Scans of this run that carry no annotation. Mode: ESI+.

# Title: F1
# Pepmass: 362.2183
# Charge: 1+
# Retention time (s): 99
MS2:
95.0619/4%,
99.0713/25%,
101.1009/3%,
108.9964/5%,
111.0738/9%,
113.0073/19%,
116.1097/4%,
123.0629/6%,
137.0735/4%,
141.0944/4%,
157.1307/15%,
191.1892/4%,
211.0359/4%,
215.0927/6%,
232.1330/3%,
275.2091/5%,
276.9659/5%,
285.1262/10%,
287.0440/5%,
299.0421/3%,
302.0221/13%,
303.1770/8%,
304.3520/5%,
317.1761/5%,
325.9938/5%,
327.0533/17%,
344.2086/25%,
345.1353/100%

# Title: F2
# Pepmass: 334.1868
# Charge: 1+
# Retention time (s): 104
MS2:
97.0925/44%,
99.0577/21%,
101.0346/35%,
109.0241/18%,
111.0767/14%,
113.0509/25%,
115.0578/33%,
121.0371/8%,
123.1345/19%,
131.0449/10%,
139.0245/9%,
141.1200/12%,
149.0275/29%,
155.0362/8%,
156.9751/17%,
167.1068/24%,
169.0877/34%,
171.1159/36%,
183.1255/8%,
185.1945/7%,
187.1997/10%,
204.2255/11%,
249.0687/8%,
257.0921/10%,
274.1742/10%,
299.1143/26%,
316.2234/44%,
317.0977/100%

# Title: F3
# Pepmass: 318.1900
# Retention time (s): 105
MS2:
97.0603/13%,
109.1136/8%,
125.1215/5%,
137.1465/4%,
143.1078/5%,
157.0235/25%,
165.0134/5%,
169.1017/7%,
187.0888/3%,
241.1906/3%,
243.0549/5%,
273.2687/4%,
283.1794/14%,
300.2265/10%,
301.1314/100%

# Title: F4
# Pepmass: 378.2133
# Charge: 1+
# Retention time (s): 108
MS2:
97.0602/11%,
99.1247/27%,
115.1548/22%,
122.9870/26%,
141.1756/22%,
142.0850/7%,
143.0713/5%,
153.0521/7%,
155.0497/6%,
157.1205/14%,
169.0139/7%,
171.1989/7%,
213.0988/8%,
246.2700/5%,
248.0683/12%,
293.2803/8%,
304.0295/6%,
306.1933/6%,
315.1038/8%,
318.0996/9%,
319.0809/12%,
320.0038/11%,
337.0122/8%,
342.4243/11%,
343.2234/17%,
360.2345/66%,
361.1770/45%,
378.2106/100%

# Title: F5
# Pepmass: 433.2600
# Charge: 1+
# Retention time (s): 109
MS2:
123.1345/8%,
149.1476/7%,
211.0635/9%,
275.1449/8%,
287.2141/7%,
289.1985/20%,
303.2433/15%,
307.2928/10%,
313.2273/15%,
317.2044/11%,
319.0586/7%,
321.0467/25%,
322.8850/44%,
345.2657/14%,
359.1194/8%,
371.3169/15%,
373.1880/36%,
374.0711/8%,
375.2618/26%,
376.0241/8%,
389.0544/25%,
391.1661/10%,
397.1744/23%,
398.2256/19%,
401.1609/7%,
405.1789/7%,
415.1799/91%,
416.2026/100%

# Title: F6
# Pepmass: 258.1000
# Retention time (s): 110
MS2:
198.0555/3%,
201.2246/4%,
213.0342/10%,
223.1003/11%,
239.9958/20%,
241.1531/100%

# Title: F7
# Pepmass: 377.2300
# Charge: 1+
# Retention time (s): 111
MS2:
123.1622/6%,
157.0882/4%,
177.1773/4%,
183.1731/6%,
233.1725/4%,
247.2239/7%,
263.3181/5%,
279.2774/5%,
289.1463/9%,
293.1371/6%,
299.3047/4%,
303.1375/5%,
305.1471/7%,
313.2192/4%,
315.2189/4%,
316.2618/4%,
317.0524/29%,
331.2874/15%,
333.1180/5%,
335.2712/12%,
341.3076/11%,
342.0669/6%,
349.2701/5%,
351.0996/5%,
359.1916/100%,
360.1714/25%,
368.3550/5%,
369.2869/4%

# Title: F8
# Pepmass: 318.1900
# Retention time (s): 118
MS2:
95.1246/6%,
97.0490/14%,
99.0912/13%,
101.0991/6%,
109.1120/3%,
111.0829/4%,
113.0474/4%,
115.1138/6%,
125.0789/5%,
127.1538/3%,
157.1393/24%,
169.0087/7%,
203.1196/5%,
243.0803/8%,
257.9948/3%,
272.9113/4%,
283.1495/8%,
300.1680/9%,
301.1214/100%

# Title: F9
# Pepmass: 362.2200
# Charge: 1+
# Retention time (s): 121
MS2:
97.0896/10%,
99.0822/13%,
101.0044/7%,
111.1230/5%,
113.0140/8%,
115.1251/7%,
123.1304/8%,
141.0345/5%,
157.1334/13%,
169.0863/4%,
181.1142/4%,
214.9987/5%,
232.2397/3%,
265.1314/3%,
277.1227/5%,
280.8105/3%,
285.2162/9%,
299.1179/4%,
302.0977/8%,
303.0660/9%,
317.2097/3%,
326.2546/3%,
327.1354/18%,
335.2385/4%,
339.6570/14%,
344.1881/17%,
345.1066/100%,
354.0422/6%

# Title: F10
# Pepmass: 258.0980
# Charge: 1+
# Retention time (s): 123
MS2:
198.2035/3%,
213.1673/4%,
215.0902/5%,
223.1311/10%,
240.1086/37%,
241.0864/100%

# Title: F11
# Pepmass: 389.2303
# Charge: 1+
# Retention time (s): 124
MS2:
195.0907/6%,
203.1383/5%,
225.1509/9%,
227.1402/7%,
245.1133/5%,
269.0687/10%,
275.1728/7%,
291.0221/8%,
301.0601/10%,
304.9254/11%,
307.9974/7%,
311.2326/9%,
315.2411/7%,
327.1546/8%,
329.1340/28%,
331.0912/12%,
333.1501/10%,
340.6519/6%,
343.1802/9%,
345.0832/14%,
347.3088/8%,
353.2272/17%,
354.1118/19%,
357.1476/6%,
361.4102/10%,
371.1619/100%,
372.2905/73%,
380.7041/12%

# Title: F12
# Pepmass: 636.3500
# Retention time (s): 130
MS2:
235.1096/4%,
279.0700/4%,
323.2473/4%,
367.1691/4%,
517.2520/3%,
573.2878/11%,
601.2972/19%,
618.5162/5%,
619.3267/100%,
627.5781/3%

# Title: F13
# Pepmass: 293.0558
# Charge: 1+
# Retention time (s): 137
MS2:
197.0483/39%,
215.0607/99%,
242.9967/13%,
261.0224/100%,
275.0630/58%

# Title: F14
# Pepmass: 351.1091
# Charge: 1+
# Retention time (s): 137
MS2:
125.1015/6%,
144.0862/11%,
155.0569/5%,
171.1269/29%,
189.1161/10%,
198.9564/5%,
210.1435/10%,
211.1860/5%,
215.0864/6%,
218.2126/26%,
248.9668/7%,
250.2104/8%,
273.0997/6%,
275.1226/8%,
289.2156/5%,
291.1503/11%,
293.0902/63%,
304.2707/9%,
305.1573/27%,
308.2274/25%,
309.1021/18%,
315.1920/14%,
316.0307/9%,
319.2065/19%,
323.0940/13%,
332.3662/15%,
333.1254/100%,
334.0557/18%

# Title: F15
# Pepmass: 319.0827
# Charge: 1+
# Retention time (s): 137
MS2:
99.0685/4%,
133.1151/25%,
157.0825/11%,
175.0612/8%,
177.1383/34%,
200.1939/5%,
222.2044/10%,
223.0519/6%,
233.1549/4%,
243.1439/39%,
243.8006/9%,
259.1460/9%,
260.9836/5%,
264.9332/22%,
272.1338/7%,
273.2246/26%,
274.2343/4%,
276.1982/5%,
277.1143/6%,
277.9382/5%,
287.2207/23%,
290.2119/5%,
291.2725/17%,
296.3257/18%,
299.1878/7%,
300.2169/22%,
301.1192/100%,
302.1508/42%

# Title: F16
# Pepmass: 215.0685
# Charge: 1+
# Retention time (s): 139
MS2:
71.0862/7%,
83.0682/18%,
96.9996/10%,
101.0613/24%,
119.0479/100%,
137.1046/3%,
165.0082/11%,
197.0838/5%

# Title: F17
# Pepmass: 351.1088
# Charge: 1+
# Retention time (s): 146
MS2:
133.0800/12%,
163.2117/12%,
171.1963/19%,
176.0788/9%,
183.1505/23%,
210.0620/68%,
218.1654/43%,
219.2249/11%,
238.1381/35%,
254.1262/37%,
261.2128/9%,
263.0256/7%,
268.2725/7%,
283.3221/12%,
291.1752/13%,
293.0067/57%,
295.1108/17%,
303.3514/8%,
305.2626/15%,
308.2891/25%,
314.1845/7%,
315.2638/11%,
319.1896/14%,
321.3486/8%,
329.0883/27%,
332.3011/24%,
333.2014/100%,
343.0750/14%

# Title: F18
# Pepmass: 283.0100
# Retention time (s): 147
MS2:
89.0397/58%,
133.0669/100%,
177.0720/94%,
195.1825/23%,
221.0854/15%,
239.2039/14%,
265.0742/15%

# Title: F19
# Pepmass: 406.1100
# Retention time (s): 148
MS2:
114.0664/100%,
122.1245/4%,
160.0591/3%,
171.1935/4%,
302.1613/4%,
330.1777/3%,
345.1646/52%,
346.1649/10%,
373.1947/14%

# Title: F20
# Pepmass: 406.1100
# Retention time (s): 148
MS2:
114.0550/100%,
128.0411/4%,
133.0272/8%,
155.1167/5%,
177.1777/16%,
199.2466/18%,
221.1869/16%,
243.1549/30%,
293.0424/27%,
345.2585/66%,
346.2880/19%,
348.4291/5%,
349.3837/4%,
350.1486/11%,
353.2619/7%,
362.2036/13%,
363.0800/4%,
371.1666/7%,
373.1942/39%,
374.1158/17%,
384.2369/8%,
387.4347/17%,
388.4250/22%,
389.2869/13%,
394.9566/17%,
397.7393/31%,
398.3702/5%,
400.1906/44%

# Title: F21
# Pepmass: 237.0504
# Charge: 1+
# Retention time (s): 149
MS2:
58.9836/3%,
87.0052/4%,
104.1341/9%,
119.0318/17%,
131.0132/4%,
141.0586/4%,
173.0894/3%,
179.2277/4%,
205.0193/100%,
219.1306/28%,
220.1874/7%

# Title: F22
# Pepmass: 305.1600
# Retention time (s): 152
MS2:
141.0011/9%,
189.1878/4%,
223.0515/5%,
226.9940/100%,
243.1064/5%,
247.1153/3%,
273.0231/27%,
283.7469/14%,
287.2285/13%

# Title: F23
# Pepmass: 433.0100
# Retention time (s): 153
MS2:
104.9924/44%,
133.0863/7%,
186.9960/100%,
268.9993/21%

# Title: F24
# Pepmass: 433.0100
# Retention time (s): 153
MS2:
268.9612/100%,
350.9879/8%,
415.2855/42%,
416.2540/20%

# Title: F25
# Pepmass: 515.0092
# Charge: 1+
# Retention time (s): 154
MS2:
104.9924/36%,
186.9959/100%,
268.9993/39%

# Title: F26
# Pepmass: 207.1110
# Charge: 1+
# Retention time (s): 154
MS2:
89.0646/6%,
107.1150/12%,
116.0620/5%,
117.1011/4%,
118.8918/3%,
121.1558/17%,
131.1443/75%,
132.1546/6%,
135.1677/3%,
145.1433/8%,
146.0387/8%,
147.1714/18%,
159.9691/13%,
164.1055/43%,
166.1775/6%,
177.1888/9%,
179.2115/27%,
189.1503/100%,
190.1979/28%

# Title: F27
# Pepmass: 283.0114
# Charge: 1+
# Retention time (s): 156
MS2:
89.0636/70%,
133.1080/100%,
177.1439/98%,
195.1552/26%,
211.0894/3%,
221.1755/8%,
223.0808/5%,
239.1479/13%,
247.1902/3%,
250.1968/4%,
251.2640/4%,
265.1209/18%

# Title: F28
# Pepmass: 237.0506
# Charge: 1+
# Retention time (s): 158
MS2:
118.9112/11%,
123.0929/3%,
163.1276/13%,
205.1084/100%,
219.2135/16%,
220.2052/4%

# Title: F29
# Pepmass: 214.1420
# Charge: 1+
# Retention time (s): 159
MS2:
126.1692/9%,
150.1119/15%,
151.1563/100%,
171.1944/4%,
172.1998/8%,
172.9453/5%,
179.1916/5%,
181.1743/8%,
182.0980/13%,
183.9283/6%,
186.1093/18%,
195.2046/19%,
196.0231/38%

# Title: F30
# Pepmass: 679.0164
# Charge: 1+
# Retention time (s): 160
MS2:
104.9923/11%,
186.9959/47%,
268.9992/100%

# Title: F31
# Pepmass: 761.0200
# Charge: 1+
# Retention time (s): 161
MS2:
433.0010/3%,
514.9252/12%,
596.0604/8%,
596.9942/100%,
678.1751/4%,
678.9997/44%

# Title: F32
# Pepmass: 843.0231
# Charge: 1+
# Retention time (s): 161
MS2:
514.9474/16%,
596.9501/5%,
678.9442/100%,
760.9557/37%

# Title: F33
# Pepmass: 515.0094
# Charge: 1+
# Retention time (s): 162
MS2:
104.9924/32%,
186.9959/100%,
268.9993/48%

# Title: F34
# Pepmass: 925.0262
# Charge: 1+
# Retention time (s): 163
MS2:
596.9760/10%,
678.8924/8%,
760.1696/10%,
760.9758/100%,
841.7648/5%,
842.9406/89%

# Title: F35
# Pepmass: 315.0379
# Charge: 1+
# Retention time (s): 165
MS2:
105.0468/4%,
170.1222/3%,
183.1732/5%,
187.1982/4%,
219.0848/5%,
233.1744/10%,
243.2290/4%,
255.1947/6%,
269.1952/7%,
282.9405/100%,
284.0550/8%,
287.2281/6%,
297.1321/10%,
298.2244/8%

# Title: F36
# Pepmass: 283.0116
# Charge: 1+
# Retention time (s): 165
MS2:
89.0781/54%,
133.0984/91%,
177.0808/100%,
179.1647/8%,
195.1444/25%,
201.0802/9%,
205.1878/4%,
207.1739/13%,
208.1573/13%,
209.1363/14%,
211.1451/3%,
213.2463/4%,
219.2449/3%,
221.1433/17%,
222.1659/6%,
223.1621/15%,
225.2108/4%,
239.1168/14%,
249.1465/5%,
250.1649/17%,
251.0331/12%,
255.1086/6%,
265.1809/51%,
266.1728/11%

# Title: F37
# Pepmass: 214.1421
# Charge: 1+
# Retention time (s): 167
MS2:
112.8653/8%,
115.1515/5%,
127.9254/10%,
131.9879/6%,
137.1027/5%,
138.0737/3%,
150.0812/27%,
151.1384/100%,
157.1186/8%,
168.0787/4%,
171.1524/6%,
172.2176/10%,
177.1081/4%,
178.0274/5%,
182.2009/15%,
184.9876/4%,
186.1758/12%,
196.1312/40%,
197.2498/12%

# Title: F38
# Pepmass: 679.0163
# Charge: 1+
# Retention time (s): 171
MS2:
379.2857/7%,
393.2562/8%,
489.4425/9%,
514.9756/51%,
590.4974/9%,
591.3267/9%,
592.9229/11%,
594.0013/16%,
596.3474/14%,
597.0090/64%,
601.4713/8%,
603.1050/10%,
604.3727/7%,
607.4689/10%,
616.8434/10%,
617.6964/10%,
619.1324/35%,
621.2764/12%,
634.4137/7%,
635.0723/26%,
636.2437/25%,
643.3274/11%,
647.3837/20%,
660.3685/12%,
661.3873/100%,
662.3912/52%,
669.7349/13%,
670.6367/15%

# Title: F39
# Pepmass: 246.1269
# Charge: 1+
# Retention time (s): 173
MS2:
58.0105/33%,
73.0225/4%,
84.0967/4%,
86.1159/99%,
100.0823/3%,
117.0028/4%,
128.1689/17%,
143.0533/9%,
146.1017/57%,
148.0719/7%,
155.0882/5%,
160.1843/14%,
169.1209/4%,
178.1501/9%,
186.0779/3%,
188.1837/5%,
189.2366/4%,
196.9348/6%,
200.2088/13%,
202.2169/12%,
202.9916/3%,
206.0581/5%,
214.1592/44%,
217.1963/8%,
218.2300/27%,
227.8901/50%,
229.1248/100%

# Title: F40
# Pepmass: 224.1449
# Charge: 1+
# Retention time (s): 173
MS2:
136.1064/4%,
137.1125/7%,
163.0950/12%,
163.1173/4%,
164.1013/34%,
164.1234/9%,
165.1076/11%,
205.1058/35%,
206.1119/100%,
207.1182/32%

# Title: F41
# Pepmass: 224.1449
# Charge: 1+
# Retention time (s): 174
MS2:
205.1491/33%,
206.1194/100%,
207.1018/34%

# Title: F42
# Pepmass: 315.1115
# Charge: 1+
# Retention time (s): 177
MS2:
121.1188/7%,
133.1067/9%,
149.1421/5%,
165.0396/16%,
169.2023/7%,
187.1956/30%,
209.1436/16%,
211.1003/11%,
213.0193/8%,
217.1747/8%,
226.2359/12%,
227.1986/7%,
237.2146/5%,
244.2675/11%,
253.1211/4%,
255.1108/44%,
256.2082/6%,
257.1996/12%,
269.2965/28%,
271.1207/14%,
273.2319/16%,
279.1086/11%,
282.0998/5%,
283.0549/68%,
287.2641/19%,
296.3686/10%,
297.1808/100%,
298.1559/19%

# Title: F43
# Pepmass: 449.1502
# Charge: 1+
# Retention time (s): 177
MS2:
128.9538/5%,
260.9933/11%,
337.0251/53%,
393.0879/100%,
449.1476/28%

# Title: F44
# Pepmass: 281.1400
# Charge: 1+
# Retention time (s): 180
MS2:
163.0949/4%,
188.0904/7%,
189.0966/7%,
205.1058/18%,
206.1119/21%,
220.1168/46%,
221.1229/100%,
248.1117/5%,
249.1179/12%,
281.1400/5%

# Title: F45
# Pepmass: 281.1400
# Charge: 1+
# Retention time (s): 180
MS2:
204.1268/3%,
205.1062/17%,
206.1059/15%,
220.0955/8%,
221.0701/18%,
248.0981/50%,
249.1127/100%,
263.1383/7%

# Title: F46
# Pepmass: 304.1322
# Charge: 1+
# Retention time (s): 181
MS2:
109.1469/6%,
144.8178/5%,
159.1031/8%,
169.1050/5%,
190.0401/7%,
206.1116/15%,
207.1772/15%,
227.2261/7%,
233.1402/5%,
242.1970/6%,
243.1689/25%,
244.1801/30%,
246.2103/11%,
248.1626/5%,
258.2335/5%,
261.0074/9%,
262.1254/7%,
267.1418/4%,
268.2647/15%,
269.1416/11%,
270.1165/5%,
271.1420/48%,
272.2176/35%,
274.8370/9%,
276.0858/8%,
285.2812/13%,
286.1464/72%,
287.1986/100%

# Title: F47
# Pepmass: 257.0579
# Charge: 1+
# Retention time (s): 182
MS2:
131.0864/5%,
159.0943/100%,
193.1120/3%,
197.1939/3%,
211.2413/3%,
239.1667/10%,
240.2344/4%

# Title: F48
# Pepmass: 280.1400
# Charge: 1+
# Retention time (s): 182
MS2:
146.0640/22%,
147.0676/9%,
163.0949/4%,
175.1528/3%,
187.0841/4%,
188.0903/10%,
204.0994/9%,
205.1057/24%,
219.1102/21%,
220.1168/100%,
248.1117/11%,
280.1364/16%

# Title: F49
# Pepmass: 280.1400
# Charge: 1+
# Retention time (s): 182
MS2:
146.0535/11%,
147.0875/9%,
175.2275/4%,
204.1373/10%,
205.0914/19%,
206.1458/8%,
219.0561/4%,
220.1736/17%,
247.2137/25%,
248.1010/100%,
262.1732/8%,
263.1836/4%

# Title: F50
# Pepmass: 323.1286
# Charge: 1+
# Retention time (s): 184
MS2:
147.0195/43%,
175.1463/3%,
203.0167/93%,
204.0956/4%,
209.0000/4%,
235.1371/15%,
245.0749/4%,
263.0569/33%,
265.2201/4%,
277.1223/16%,
281.0785/19%,
287.0985/12%,
291.1908/4%,
304.1906/5%,
305.1368/100%

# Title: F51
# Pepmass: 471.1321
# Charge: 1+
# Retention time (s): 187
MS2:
251.2220/5%,
267.2063/7%,
281.1435/6%,
325.0942/8%,
339.1680/8%,
341.2355/21%,
359.1877/9%,
370.9573/10%,
381.3624/8%,
383.2523/10%,
395.3855/5%,
397.2616/10%,
399.6652/19%,
410.3447/6%,
411.1272/21%,
412.2010/8%,
413.2923/15%,
425.2234/7%,
427.1835/5%,
429.3781/7%,
435.1848/13%,
438.2969/9%,
439.2694/22%,
452.3455/10%,
453.2445/100%,
454.3449/33%,
462.0342/7%,
462.8484/29%

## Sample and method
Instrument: LTQ Velos ETD
Run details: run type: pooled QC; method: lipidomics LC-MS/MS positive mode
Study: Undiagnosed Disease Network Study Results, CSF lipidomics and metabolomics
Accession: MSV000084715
